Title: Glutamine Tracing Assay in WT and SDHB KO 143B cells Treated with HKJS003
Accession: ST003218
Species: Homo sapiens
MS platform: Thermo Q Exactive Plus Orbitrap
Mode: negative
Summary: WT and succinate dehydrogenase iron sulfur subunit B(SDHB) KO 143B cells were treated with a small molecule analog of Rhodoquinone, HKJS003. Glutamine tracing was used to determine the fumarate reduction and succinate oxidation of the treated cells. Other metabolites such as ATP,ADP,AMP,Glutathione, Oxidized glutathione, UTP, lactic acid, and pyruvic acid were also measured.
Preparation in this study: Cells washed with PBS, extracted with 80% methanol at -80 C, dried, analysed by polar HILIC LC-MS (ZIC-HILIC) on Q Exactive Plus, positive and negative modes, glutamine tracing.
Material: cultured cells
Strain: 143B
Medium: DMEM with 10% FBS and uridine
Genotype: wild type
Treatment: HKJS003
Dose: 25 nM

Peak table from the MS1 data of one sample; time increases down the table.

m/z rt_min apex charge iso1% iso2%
200.173 15.51 5.2e4 - - -
155.070 15.53 9.1e4 - - -
102.987 15.53 7.5e4 - - -
163.039 15.53 5.4e4 - - -
154.959 15.55 7.1e4 - - -
93.000 15.55 6.7e4 - - -
131.083 15.55 5.5e4 - - -
106.043 15.58 8.9e4 - - -
107.060 15.58 7.8e4 - - -
162.893 15.58 7.4e4 - - -
105.037 15.58 7.0e4 - - -
140.071 15.58 6.0e4 - - -
112.998 15.60 6.9e4 - - -
116.079 15.60 6.4e4 - - -
99.027 15.60 5.7e4 - - -
122.054 15.60 5.3e4 - - -
116.042 15.63 1.0e5 - - -
80.010 15.63 5.8e4 - - -
182.963 15.65 5.8e4 - - -
200.094 15.68 3.2e5 - - -
161.082 15.68 3.0e5 - - -
174.078 15.68 2.9e5 - - -
162.030 15.68 2.7e5 - - -
89.013 15.68 2.7e5 - - -
212.094 15.68 2.7e5 - - -
169.051 15.68 2.5e5 - - -
155.035 15.68 2.3e5 - - -
118.004 15.68 2.3e5 - - -
192.077 15.68 2.1e5 - - -
147.055 15.68 2.0e5 - - -
240.089 15.68 1.9e5 - - -
212.057 15.68 1.9e5 - - -
79.029 15.68 1.9e5 - - -
237.089 15.68 1.9e5 - - -
215.093 15.68 1.8e5 - - -
242.105 15.68 1.8e5 - - -
239.105 15.68 1.7e5 - - -
246.100 15.68 1.7e5 - - -
188.093 15.68 1.6e5 - - -
227.105 15.68 1.4e5 - - -
223.074 15.68 1.4e5 - - -
176.065 15.68 1.2e5 - - -
92.013 15.68 1.1e5 - - -
186.041 15.68 1.1e5 - - -
268.096 15.68 1.1e5 - - -
282.111 15.68 1.1e5 - - -
209.068 15.68 1.1e5 - - -
139.061 15.68 1.0e5 - - -
273.111 15.68 1.0e5 - - -
121.059 15.68 9.9e4 - - -
188.082 15.68 9.5e4 - - -
211.062 15.68 9.4e4 - - -
165.030 15.68 9.4e4 - - -
181.051 15.68 9.2e4 - - -
257.080 15.68 9.0e4 - - -
165.066 15.68 8.9e4 - - -
245.079 15.68 8.8e4 - - -
140.034 15.68 8.6e4 - - -
188.065 15.68 8.4e4 - - -
262.095 15.68 8.2e4 - - -
260.116 15.68 8.0e4 - - -
265.085 15.68 7.7e4 - - -
227.094 15.68 7.6e4 - - -
208.072 15.68 7.6e4 - - -
185.057 15.68 7.6e4 - - -
236.079 15.68 7.4e4 - - -
224.058 15.68 7.4e4 - - -
161.035 15.68 7.3e4 - - -
233.104 15.68 7.1e4 - - -
296.127 15.68 6.9e4 - - -
283.095 15.68 6.9e4 - - -
279.100 15.68 6.7e4 - - -
253.121 15.68 6.5e4 - - -
137.046 15.70 2.7e5 - - -
156.056 15.70 2.6e5 - - -
185.046 15.70 2.2e5 - - -
115.029 15.70 1.8e5 - - -
144.019 15.70 1.6e5 - - -
172.070 15.70 1.3e5 - - -
132.031 15.70 1.2e5 - - -
131.043 15.70 1.1e5 - - -
192.041 15.70 8.0e4 - - -
232.084 15.72 2.3e5 - - -
257.116 15.72 1.1e5 - - -
259.095 15.72 1.1e5 - - -
195.067 15.72 8.9e4 - - -
240.100 15.72 6.9e4 - - -
312.122 15.72 5.4e4 - - -
122.071 15.75 1.2e5 - - -
158.035 15.77 3.2e5 - - -
183.067 15.77 3.2e5 - - -
151.062 15.77 3.0e5 - - -
177.041 15.77 2.9e5 - - -
204.089 15.77 2.8e5 - - -
162.078 15.77 2.8e5 - - -
149.035 15.77 2.8e5 - - -
217.073 15.77 2.8e5 - - -
176.057 15.77 2.7e5 - - -
143.035 15.77 2.7e5 - - -
226.073 15.77 2.6e5 - - -
142.040 15.77 2.5e5 - - -
172.051 15.77 2.5e5 - - -
211.073 15.77 2.4e5 - - -
241.084 15.77 2.4e5 - - -
190.062 15.77 2.3e5 - - -
229.084 15.77 2.2e5 - - -
230.105 15.77 2.2e5 - - -
255.100 15.77 2.1e5 - - -
170.046 15.77 2.1e5 - - -
146.046 15.77 2.1e5 - - -
230.068 15.77 2.0e5 - - -
117.045 15.77 2.0e5 - - -
97.003 15.77 1.8e5 - - -
182.047 15.77 1.7e5 - - -
220.084 15.77 1.7e5 - - -
206.068 15.77 1.7e5 - - -
215.057 15.77 1.5e5 - - -
215.068 15.77 1.5e5 - - -
234.100 15.77 1.5e5 - - -
187.073 15.77 1.5e5 - - -
201.089 15.77 1.4e5 - - -
180.041 15.77 1.4e5 - - -
112.003 15.77 1.3e5 - - -
218.104 15.77 1.3e5 - - -
197.058 15.77 1.3e5 - - -
186.067 15.77 1.3e5 - - -
168.077 15.77 1.3e5 - - -
72.992 15.77 1.3e5 - - -
121.003 15.77 1.3e5 - - -
188.046 15.77 1.2e5 - - -
197.083 15.77 1.2e5 - - -
227.069 15.77 1.2e5 - - -
271.095 15.77 1.1e5 - - -
204.077 15.77 1.1e5 - - -
231.100 15.77 1.1e5 - - -
171.030 15.77 1.0e5 - - -
170.072 15.77 1.0e5 - - -
147.019 15.77 1.0e5 - - -
229.073 15.77 1.0e5 - - -
238.074 15.77 9.8e4 - - -
254.105 15.77 9.6e4 - - -
162.041 15.77 9.4e4 - - -
163.069 15.77 9.3e4 - - -
179.093 15.77 9.1e4 - - -
134.054 15.77 9.0e4 - - -
281.116 15.77 8.7e4 - - -
202.062 15.77 8.7e4 - - -
148.014 15.77 8.5e4 - - -
239.069 15.77 8.5e4 - - -
203.068 15.77 8.0e4 - - -
221.104 15.77 7.7e4 - - -
206.057 15.77 7.6e4 - - -
294.111 15.77 7.5e4 - - -
223.083 15.77 7.4e4 - - -
272.116 15.77 7.1e4 - - -
234.063 15.77 6.9e4 - - -
85.039 15.77 6.8e4 - - -
233.068 15.77 6.7e4 - - -
125.071 15.77 6.5e4 - - -
243.089 15.77 6.2e4 - - -
225.078 15.77 6.1e4 - - -
102.018 15.77 6.1e4 - - -
298.106 15.77 5.9e4 - - -
176.093 15.77 5.8e4 - - -
245.116 15.77 5.6e4 - - -
299.127 15.77 5.5e4 - - -
287.127 15.77 5.5e4 - - -
132.019 15.80 3.3e5 - - -
84.019 15.80 2.5e5 - - -
165.077 15.80 2.5e5 - - -
76.003 15.80 2.4e5 - - -
115.014 15.80 2.4e5 - - -
104.024 15.80 2.4e5 - - -
199.073 15.80 2.3e5 - - -
243.100 15.80 2.2e5 - - -
123.030 15.80 2.2e5 - - -
149.054 15.80 2.0e5 - - -
119.035 15.80 1.9e5 - - -
168.041 15.80 1.9e5 - - -
207.088 15.80 1.9e5 - - -
94.040 15.80 1.7e5 - - -
135.038 15.80 1.6e5 - - -
224.094 15.80 1.5e5 - - -
178.073 15.80 1.5e5 - - -
109.003 15.80 1.4e5 - - -
106.036 15.80 1.4e5 - - -
164.065 15.80 1.4e5 - - -
164.057 15.80 1.3e5 - - -
181.072 15.80 1.2e5 - - -
106.044 15.80 1.2e5 - - -
216.052 15.80 1.1e5 - - -
207.052 15.80 1.1e5 - - -
76.987 15.80 1.0e5 - - -
174.030 15.80 1.0e5 - - -
252.101 15.80 9.5e4 - - -
190.081 15.80 9.2e4 - - -
123.066 15.80 9.2e4 - - -
151.070 15.80 9.2e4 - - -
264.101 15.80 8.8e4 - - -
154.025 15.80 8.6e4 - - -
